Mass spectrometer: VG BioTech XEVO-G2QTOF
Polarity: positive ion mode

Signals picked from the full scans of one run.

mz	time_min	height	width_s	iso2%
321.146	2.61	2.2e2	2	-
186.956	2.61	2.1e2	11	-
261.060	2.61	1.7e2	8	-
332.138	2.61	1.6e2	7	-
345.134	2.62	3.2e2	7	-
303.133	2.62	2.8e2	3	-
259.062	2.62	2.4e2	5	-
147.082	2.62	1.5e2	8	-
519.141	2.63	3.5e2	19	-
474.111	2.63	3.4e2	8	-
852.326	2.63	3.1e2	2	-
727.192	2.63	1.8e2	6	-
273.063	2.63	4.6e2	5	-
110.020	2.63	3.4e2	7	-
295.084	2.63	3.0e2	2	-
693.209	2.63	2.8e2	3	-
371.099	2.63	2.6e2	6	-
405.165	2.63	2.1e2	7	-
249.120	2.63	2.1e2	3	-
501.142	2.63	2.0e2	5	-
169.085	2.63	1.8e2	7	-
259.055	2.63	1.8e2	6	-
115.077	2.63	1.6e2	5	-
145.050	2.63	1.2e2	10	-
224.129	2.64	4.5e2	3	-
193.071	2.64	4.2e2	5	-
803.124	2.64	3.6e2	9	-
172.096	2.64	1.9e2	3	-
179.072	2.64	1.8e2	4	-
142.086	2.66	3.5e2	5	-
404.221	2.66	3.0e2	6	-
167.070	2.66	2.8e2	5	-
724.186	2.66	1.4e2	18	-
643.148	2.68	2.1e2	3	-
500.126	2.68	1.3e2	8	-
181.047	2.69	4.6e2	9	-
500.148	2.69	1.6e2	10	-
280.118	2.69	1.1e2	7	-
320.173	2.73	4.4e2	8	-
202.952	2.73	1.6e2	19	-
734.636	2.73	1.2e2	10	-
1418.347	2.75	4.1e2	9	-
1444.833	2.75	3.4e2	7	-
321.146	2.75	3.2e2	5	-
1088.739	2.75	3.2e2	8	-
1470.309	2.75	3.0e2	12	-
913.202	2.75	2.6e2	11	-
745.137	2.75	2.5e2	11	-
718.123	2.75	2.3e2	7	-
728.196	2.75	2.0e2	10	-
537.168	2.75	1.9e2	6	-
225.148	2.75	1.9e2	15	-
725.196	2.75	1.5e2	14	-
1419.398	2.77	5.0e2	14	-
387.104	2.77	4.7e2	8	-
735.153	2.77	3.6e2	14	-
139.038	2.77	3.4e2	10	-
1444.352	2.77	3.3e2	13	-
619.235	2.77	3.3e2	6	-
448.119	2.77	3.1e2	9	-
394.588	2.77	2.4e2	6	-
727.198	2.77	2.0e2	9	-
801.126	2.77	1.9e2	12	-
1471.277	2.77	1.6e2	9	-
659.141	2.77	1.4e2	13	-
386.597	2.77	1.3e2	12	-
724.201	2.77	1.1e2	19	-
518.126	2.79	4.7e2	13	-
747.180	2.79	2.1e2	17	-
659.166	2.79	1.8e2	22	-
443.231	2.81	4.3e2	9	-
723.179	2.81	2.2e2	23	-
155.071	2.81	1.6e2	9	-
1419.369	2.85	5.7e2	10	-
1413.354	2.85	2.3e2	14	-
469.114	2.85	2.0e2	10	-
533.127	2.85	1.9e2	18	-
706.184	2.85	1.9e2	18	-
245.078	2.85	1.8e2	9	-
208.103	2.85	1.8e2	13	-
175.058	2.85	1.7e2	8	-
187.131	2.85	1.4e2	16	-
513.106	2.85	1.3e2	20	-
127.039	2.85	1.2e2	14	-
689.168	2.87	4.6e2	6	-
179.068	2.87	4.0e2	12	-
735.646	2.87	3.5e2	8	-
337.084	2.87	3.3e2	15	-
249.137	2.87	1.8e2	12	-
339.049	2.87	1.3e2	10	-
189.090	2.94	5.5e2	7	-
147.079	2.94	4.8e2	11	-
129.069	2.94	1.4e2	9	-
165.091	2.98	4.9e2	12	-
223.134	2.98	4.6e2	5	-
684.222	2.98	4.2e2	7	-
127.071	2.98	1.9e2	7	-
531.112	2.98	1.8e2	17	-
405.152	2.98	1.7e2	7	-
155.104	2.98	1.2e2	7	-
